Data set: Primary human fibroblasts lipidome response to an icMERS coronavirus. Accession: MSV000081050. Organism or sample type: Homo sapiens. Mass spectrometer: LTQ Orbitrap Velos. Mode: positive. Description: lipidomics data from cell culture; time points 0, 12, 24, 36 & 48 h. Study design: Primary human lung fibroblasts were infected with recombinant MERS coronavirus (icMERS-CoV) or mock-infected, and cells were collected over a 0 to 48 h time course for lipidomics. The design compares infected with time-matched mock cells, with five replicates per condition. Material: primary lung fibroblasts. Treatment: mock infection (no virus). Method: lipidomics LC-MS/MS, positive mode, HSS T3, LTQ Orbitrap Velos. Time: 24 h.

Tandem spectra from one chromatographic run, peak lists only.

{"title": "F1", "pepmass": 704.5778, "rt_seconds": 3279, "masses": [686.641, 563.589, 549.611, 184.986, 184.009], "heights": [14, 3, 2, 15, 100]}

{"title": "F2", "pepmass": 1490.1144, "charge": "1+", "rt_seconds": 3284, "masses": [1431.140, 941.717, 915.717, 772.676, 758.615, 746.644, 732.642], "heights": [6, 4, 5, 13, 100, 12, 87]}

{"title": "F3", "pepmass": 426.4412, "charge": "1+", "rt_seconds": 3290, "masses": [418.114, 410.376, 409.442, 408.422, 392.432, 391.423, 384.425, 383.420, 381.416, 370.426, 368.346, 367.395, 366.447, 314.752, 313.273, 298.372, 296.333, 268.228, 267.251, 263.265, 233.267, 221.164, 175.161, 174.054, 162.950, 155.092, 143.186, 109.114], "heights": [10, 7, 92, 100, 11, 23, 29, 9, 5, 17, 12, 14, 17, 6, 6, 7, 7, 10, 8, 6, 5, 5, 6, 6, 8, 12, 5, 5]}

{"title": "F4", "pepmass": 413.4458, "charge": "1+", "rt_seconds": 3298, "masses": [368.454, 301.169], "heights": [100, 8]}

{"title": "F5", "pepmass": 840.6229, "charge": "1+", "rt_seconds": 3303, "masses": [686.566, 657.386, 655.565, 422.860, 402.302, 389.305, 360.002, 341.306, 315.266, 207.999, 203.179, 184.073, 147.116, 145.101, 135.118, 133.101, 131.085, 124.999, 123.117, 119.085, 109.101, 105.070, 97.101, 95.085, 93.070, 91.054], "heights": [2, 7, 80, 2, 3, 3, 2, 11, 2, 4, 4, 100, 2, 3, 2, 4, 3, 4, 2, 4, 5, 3, 2, 3, 3, 3]}

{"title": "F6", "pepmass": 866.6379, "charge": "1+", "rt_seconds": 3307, "masses": [734.504, 722.478, 683.398, 681.581, 645.295, 598.499, 576.485, 486.065, 450.884, 374.658, 184.073, 169.164, 115.850], "heights": [2, 3, 20, 11, 2, 3, 3, 2, 2, 2, 100, 2, 2]}

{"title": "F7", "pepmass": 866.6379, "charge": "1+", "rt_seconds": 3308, "masses": [850.048, 820.646, 808.694, 807.661, 806.874, 781.586, 768.837, 735.812, 734.959, 725.752, 683.649, 681.761, 184.054], "heights": [2, 4, 48, 12, 7, 20, 3, 6, 2, 5, 11, 100, 6]}

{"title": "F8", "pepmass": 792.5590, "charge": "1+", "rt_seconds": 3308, "masses": [651.534, 607.557, 606.554, 605.550, 356.293, 339.288, 265.252, 264.269, 185.076, 184.073, 135.117, 131.085, 125.000, 121.101, 119.086, 109.101, 95.085, 93.069, 91.054], "heights": [51, 27, 5, 4, 2, 2, 4, 2, 3, 100, 3, 3, 3, 3, 2, 4, 6, 2, 2]}

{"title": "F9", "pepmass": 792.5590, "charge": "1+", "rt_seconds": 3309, "masses": [733.645, 651.702, 651.005, 607.711, 606.759, 605.720, 184.055], "heights": [3, 100, 5, 89, 18, 12, 5]}

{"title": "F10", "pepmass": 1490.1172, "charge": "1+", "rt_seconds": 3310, "masses": [185.077, 184.073, 125.000, 98.984], "heights": [12, 100, 11, 5]}

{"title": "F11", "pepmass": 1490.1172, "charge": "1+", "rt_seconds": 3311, "masses": [1433.360, 1201.125, 943.856, 942.814, 941.981, 917.889, 916.866, 915.965, 774.746, 773.762, 772.752, 760.744, 759.809, 758.734, 748.817, 747.830, 746.707, 734.701, 733.730, 732.713], "heights": [10, 3, 4, 5, 3, 4, 6, 4, 10, 15, 8, 59, 100, 59, 9, 18, 8, 54, 93, 60]}

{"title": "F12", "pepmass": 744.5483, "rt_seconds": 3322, "masses": [685.592, 603.645, 602.670, 601.656, 184.016], "heights": [2, 100, 12, 9, 30]}

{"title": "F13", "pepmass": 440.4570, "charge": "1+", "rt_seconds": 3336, "masses": [431.753, 423.481, 422.480, 406.740, 405.492, 404.482, 399.235, 395.335, 384.462, 382.988, 381.348, 377.424, 363.284, 353.427, 352.407, 335.366, 330.053, 320.305, 314.382, 300.367, 285.265, 263.873, 262.124, 254.190, 239.267, 219.120, 139.181, 111.002], "heights": [15, 58, 100, 4, 14, 8, 6, 3, 41, 7, 8, 7, 4, 3, 15, 7, 3, 3, 4, 4, 3, 4, 4, 3, 4, 6, 5, 4]}

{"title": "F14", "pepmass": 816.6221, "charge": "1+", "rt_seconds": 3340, "masses": [798.725, 758.737, 757.712, 718.675, 675.623, 631.677, 630.817, 629.716, 184.979, 184.014], "heights": [7, 7, 3, 3, 20, 100, 3, 2, 2, 14]}

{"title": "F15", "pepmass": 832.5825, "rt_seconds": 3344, "masses": [773.670, 772.704, 649.635, 648.664, 647.686, 522.524, 184.037], "heights": [100, 17, 18, 4, 2, 2, 77]}

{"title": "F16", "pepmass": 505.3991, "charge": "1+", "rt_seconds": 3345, "masses": [497.106, 490.691, 489.652, 488.489, 487.566, 473.572, 469.434, 449.408, 447.427, 445.387, 422.441, 421.384, 417.206, 407.415, 390.352, 365.372, 344.025, 313.348, 283.105, 279.165, 277.248, 266.284, 264.268, 250.114, 249.271, 233.198, 193.113, 182.943], "heights": [17, 6, 5, 38, 100, 5, 7, 6, 9, 6, 5, 4, 4, 12, 3, 3, 4, 4, 6, 4, 5, 6, 8, 3, 10, 4, 3, 4]}

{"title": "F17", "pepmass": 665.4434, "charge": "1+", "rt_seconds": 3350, "masses": [652.635, 648.678, 647.581, 633.687, 631.569, 630.701, 609.524, 608.487, 607.694, 606.995, 605.711, 602.816, 589.492, 587.672, 564.941, 553.469, 541.525, 509.591, 503.825, 492.395, 460.251, 397.450, 345.273, 332.404, 281.007, 275.219, 185.038, 184.091], "heights": [3, 41, 100, 3, 2, 34, 76, 9, 9, 2, 5, 4, 4, 3, 2, 7, 3, 3, 3, 3, 3, 2, 3, 2, 4, 2, 5, 15]}

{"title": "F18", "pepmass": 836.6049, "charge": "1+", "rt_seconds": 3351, "masses": [818.872, 777.786, 754.650, 749.662, 738.764, 713.533, 651.599, 554.521, 262.093, 186.030, 184.993, 184.017], "heights": [3, 4, 11, 7, 2, 4, 29, 2, 9, 8, 19, 100]}

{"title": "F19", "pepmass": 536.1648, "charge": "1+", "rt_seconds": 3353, "masses": [503.108, 415.037, 359.029, 355.070, 344.977, 341.018, 326.966, 299.062, 281.051, 239.095, 225.043, 223.064, 221.084, 167.055, 149.045, 147.066], "heights": [3, 59, 15, 3, 22, 15, 11, 87, 100, 5, 4, 12, 14, 9, 56, 10]}

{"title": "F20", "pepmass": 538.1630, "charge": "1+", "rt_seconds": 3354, "masses": [505.106, 417.035, 416.037, 415.036, 361.026, 360.029, 359.028, 346.974, 345.977, 344.977, 343.015, 341.017, 328.963, 301.059, 300.062, 299.062, 283.048, 282.052, 281.051, 239.095, 225.059, 223.065, 221.085, 167.055, 151.041, 150.044, 149.045, 147.066], "heights": [6, 100, 17, 14, 18, 5, 8, 27, 9, 10, 19, 7, 15, 89, 36, 75, 98, 37, 85, 7, 8, 16, 16, 15, 24, 12, 91, 16]}

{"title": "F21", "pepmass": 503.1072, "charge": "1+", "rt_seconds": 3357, "masses": [415.037, 399.006, 359.029, 344.977, 341.018, 326.966, 299.062, 281.051, 264.268, 239.095, 221.084, 167.055, 149.045, 147.066], "heights": [53, 2, 20, 46, 19, 22, 70, 80, 2, 9, 25, 17, 100, 18]}

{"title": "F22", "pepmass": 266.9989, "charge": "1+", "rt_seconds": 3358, "masses": [250.998, 249.990, 248.982, 224.979, 223.978, 191.807, 189.016], "heights": [5, 5, 6, 100, 21, 4, 4]}

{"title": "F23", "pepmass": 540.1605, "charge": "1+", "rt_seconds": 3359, "masses": [419.033, 418.035, 363.023, 361.027, 348.972, 347.974, 346.974, 345.012, 343.016, 330.961, 328.963, 303.056, 302.059, 301.059, 300.062, 299.062, 285.046, 284.049, 283.049, 282.051, 281.051, 223.080, 221.084, 167.055, 151.042, 150.044, 149.045, 147.066], "heights": [33, 10, 11, 11, 27, 15, 30, 11, 11, 11, 12, 38, 33, 94, 28, 25, 36, 37, 100, 28, 30, 13, 10, 14, 58, 19, 77, 14]}

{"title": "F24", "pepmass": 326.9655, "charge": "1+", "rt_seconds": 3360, "masses": [310.219, 309.287, 299.301, 298.353, 271.197, 267.062, 266.095, 251.047, 221.132, 213.104, 168.100, 163.117, 161.064, 156.185, 143.033, 137.109, 133.049, 99.001], "heights": [9, 55, 18, 10, 5, 14, 8, 100, 4, 7, 7, 9, 4, 4, 11, 9, 7, 4]}

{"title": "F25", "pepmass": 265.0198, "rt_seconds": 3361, "masses": [265.020, 249.996, 223.978, 222.977], "heights": [100, 1, 2, 2]}

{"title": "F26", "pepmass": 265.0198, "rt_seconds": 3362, "masses": [255.083, 249.280, 248.231, 247.281, 246.117, 237.289, 229.062, 223.880, 206.134, 205.171, 204.056, 191.222, 180.093, 149.054, 132.036, 111.148, 97.111, 95.048, 69.097], "heights": [11, 14, 3, 100, 8, 9, 5, 4, 14, 11, 8, 10, 9, 6, 8, 3, 6, 6, 3]}

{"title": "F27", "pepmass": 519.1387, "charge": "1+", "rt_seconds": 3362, "masses": [492.360, 465.795, 452.910, 415.037, 395.429, 374.839, 359.029, 355.069, 344.976, 341.018, 326.965, 321.908, 312.811, 299.062, 292.302, 281.051, 279.015, 274.702, 249.889, 239.095, 225.043, 223.064, 221.084, 167.055, 165.061, 149.045, 147.065, 106.929], "heights": [2, 4, 2, 29, 2, 2, 12, 4, 31, 11, 16, 3, 2, 96, 2, 100, 2, 2, 2, 4, 4, 7, 15, 10, 3, 69, 11, 2]}

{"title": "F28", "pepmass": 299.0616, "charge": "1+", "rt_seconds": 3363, "masses": [198.012, 141.161, 139.830], "heights": [99, 100, 85]}

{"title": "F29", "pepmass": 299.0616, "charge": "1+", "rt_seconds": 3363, "masses": [282.999, 281.233, 263.284, 256.715, 253.220, 240.222, 239.208, 234.932, 226.893, 214.220, 208.157, 203.243, 199.145, 198.125, 193.107, 187.042, 171.130, 154.067, 137.059, 130.051, 128.952, 123.012, 110.099, 109.099], "heights": [99, 100, 14, 11, 43, 6, 25, 4, 37, 4, 12, 7, 26, 10, 6, 18, 16, 7, 8, 9, 12, 13, 12, 16]}

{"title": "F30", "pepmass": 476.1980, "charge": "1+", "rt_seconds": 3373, "masses": [433.987, 369.121, 355.071, 313.113, 299.062, 295.103, 285.010, 281.051, 239.095, 237.028, 225.043, 221.084, 209.011, 207.033, 191.836, 181.220, 167.055, 149.045, 147.065, 133.085, 95.085], "heights": [2, 24, 7, 5, 44, 51, 3, 50, 34, 2, 73, 100, 6, 17, 2, 2, 14, 81, 13, 2, 2]}

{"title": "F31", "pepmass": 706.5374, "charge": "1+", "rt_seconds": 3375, "masses": [565.627, 266.260, 184.890, 184.012], "heights": [6, 28, 3, 100]}

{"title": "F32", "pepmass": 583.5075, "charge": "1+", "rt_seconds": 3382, "masses": [566.521, 565.631, 547.618, 529.706, 527.443, 525.603, 509.582, 491.552, 471.410, 326.388, 301.348, 285.241, 281.302, 279.272, 277.307, 269.241, 267.238, 261.304, 245.288, 227.229, 203.228, 201.159, 199.166, 189.052, 187.169, 157.167, 149.083, 135.047], "heights": [5, 64, 6, 2, 100, 3, 8, 15, 9, 7, 3, 15, 3, 94, 5, 23, 5, 5, 3, 3, 8, 5, 2, 3, 3, 3, 3, 4]}

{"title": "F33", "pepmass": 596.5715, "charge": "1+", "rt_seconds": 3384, "masses": [579.525, 578.480, 561.657, 560.488, 555.382, 551.599, 542.522, 539.306, 538.547, 537.459, 533.496, 520.590, 491.599, 478.421, 378.389, 324.362, 299.289], "heights": [17, 26, 4, 2, 2, 4, 4, 3, 100, 2, 2, 41, 2, 2, 3, 3, 2]}

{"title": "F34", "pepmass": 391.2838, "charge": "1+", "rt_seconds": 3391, "masses": [391.280, 293.303, 292.300, 149.023], "heights": [100, 82, 17, 8]}

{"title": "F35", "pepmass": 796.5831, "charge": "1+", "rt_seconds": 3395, "masses": [753.574, 737.579, 736.603, 735.548, 673.649, 655.645, 613.568, 612.665, 510.483, 183.995], "heights": [22, 27, 33, 3, 2, 8, 3, 7, 2, 100]}

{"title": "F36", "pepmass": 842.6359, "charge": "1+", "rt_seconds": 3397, "masses": [824.763, 784.734, 783.653, 782.722, 701.682, 657.757, 656.940, 655.819, 184.088], "heights": [3, 12, 10, 2, 5, 100, 6, 3, 3]}

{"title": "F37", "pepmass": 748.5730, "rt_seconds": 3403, "masses": [730.584, 705.559, 704.579, 624.590, 623.601, 607.588, 385.274, 364.240, 185.969, 184.978, 184.003], "heights": [6, 12, 7, 7, 2, 3, 6, 23, 8, 23, 100]}

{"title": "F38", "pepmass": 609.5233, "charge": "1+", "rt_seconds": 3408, "masses": [592.600, 591.589, 573.570, 561.634, 553.551, 551.612, 549.483, 535.627, 517.699, 371.316, 355.093, 337.393, 311.197, 303.282, 287.341, 285.191, 281.062, 279.267, 269.249, 267.262, 215.151, 213.159, 203.169, 201.206, 199.131, 185.157, 175.102, 161.098], "heights": [15, 65, 11, 7, 5, 16, 6, 7, 13, 6, 54, 5, 8, 5, 9, 19, 5, 100, 16, 7, 6, 6, 6, 5, 7, 4, 5, 6]}

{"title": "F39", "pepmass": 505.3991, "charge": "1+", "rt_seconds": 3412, "masses": [497.483, 496.743, 489.555, 488.558, 487.514, 477.655, 469.527, 459.483, 449.440, 447.390, 446.470, 445.546, 439.465, 435.660, 417.153, 416.443, 389.396, 379.388, 365.317, 321.307, 307.344, 283.075, 281.152, 266.301, 264.250, 239.145, 179.126, 165.141], "heights": [3, 12, 3, 8, 100, 6, 6, 8, 4, 7, 4, 12, 5, 4, 4, 3, 3, 6, 3, 3, 3, 14, 5, 3, 3, 3, 4, 5]}

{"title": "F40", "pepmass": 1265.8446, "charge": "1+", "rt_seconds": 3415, "masses": [1247.991, 1190.133, 1177.910, 1114.499, 1062.013, 985.513, 974.879, 958.934, 958.097, 956.944, 833.728, 798.786, 796.787, 691.338, 632.784, 616.601, 615.911, 614.653, 368.350, 274.315], "heights": [43, 7, 44, 15, 11, 6, 27, 100, 76, 12, 5, 10, 16, 6, 81, 18, 7, 9, 29, 15]}

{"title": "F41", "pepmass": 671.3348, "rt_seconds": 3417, "masses": [654.257, 653.023, 651.897, 342.022, 341.050, 340.008, 297.251, 296.282, 295.268, 279.323, 277.311], "heights": [100, 8, 3, 15, 7, 9, 24, 23, 53, 4, 6]}

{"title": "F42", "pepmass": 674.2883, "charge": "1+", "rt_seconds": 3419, "masses": [657.649, 656.689, 655.943, 646.529, 616.764, 365.410, 364.305, 362.411, 336.382], "heights": [15, 32, 6, 2, 2, 3, 100, 5, 3]}

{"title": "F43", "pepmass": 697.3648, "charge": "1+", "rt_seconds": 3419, "masses": [691.691, 680.713, 680.094, 679.144, 654.732, 653.737, 639.612, 634.678, 599.622, 580.842, 577.693, 573.674, 572.635, 566.779, 520.530, 441.431, 311.339], "heights": [2, 4, 17, 5, 4, 4, 4, 4, 100, 4, 15, 6, 13, 4, 2, 5, 8]}

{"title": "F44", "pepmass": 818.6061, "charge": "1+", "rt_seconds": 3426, "masses": [759.656, 677.665, 676.941, 635.664, 633.771, 184.025], "heights": [13, 21, 2, 3, 3, 100]}

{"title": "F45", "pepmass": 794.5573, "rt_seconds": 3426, "masses": [735.493, 653.547, 652.534, 611.501, 589.519, 265.253, 264.269, 186.078, 185.077, 184.073, 146.982, 125.000], "heights": [7, 66, 2, 12, 4, 2, 19, 4, 16, 100, 7, 2]}

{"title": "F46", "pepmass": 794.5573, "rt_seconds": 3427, "masses": [735.627, 653.695, 652.754, 651.942, 632.790, 614.762, 611.654, 264.301, 185.048, 184.055], "heights": [37, 100, 21, 4, 4, 14, 8, 9, 4, 28]}

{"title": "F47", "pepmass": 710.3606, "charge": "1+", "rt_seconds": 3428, "masses": [700.905, 693.618, 692.670, 692.037, 667.505, 665.693, 654.648, 653.654, 652.803, 651.580, 650.667, 647.943, 646.792, 634.543, 622.632, 612.679, 611.747, 586.604, 585.685, 564.602, 563.669, 530.723, 468.546, 410.478, 350.371, 267.266, 185.143, 184.095], "heights": [4, 14, 41, 18, 18, 11, 4, 5, 27, 5, 4, 7, 5, 6, 4, 7, 17, 87, 100, 14, 14, 9, 6, 5, 11, 7, 8, 10]}

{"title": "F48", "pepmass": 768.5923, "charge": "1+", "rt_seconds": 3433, "masses": [709.562, 627.677, 627.055, 585.616, 184.908, 184.041], "heights": [16, 81, 3, 4, 3, 100]}

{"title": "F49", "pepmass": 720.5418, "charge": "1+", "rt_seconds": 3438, "masses": [579.601, 578.619, 577.620, 185.978, 184.975, 183.990], "heights": [28, 15, 4, 3, 15, 100]}

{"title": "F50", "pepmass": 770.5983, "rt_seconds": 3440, "masses": [727.625, 711.582, 710.580, 629.614, 185.936, 184.981, 183.985], "heights": [3, 10, 11, 2, 6, 23, 100]}

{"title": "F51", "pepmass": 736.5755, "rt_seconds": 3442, "masses": [736.577, 186.078, 185.077, 184.073], "heights": [5, 10, 24, 100]}
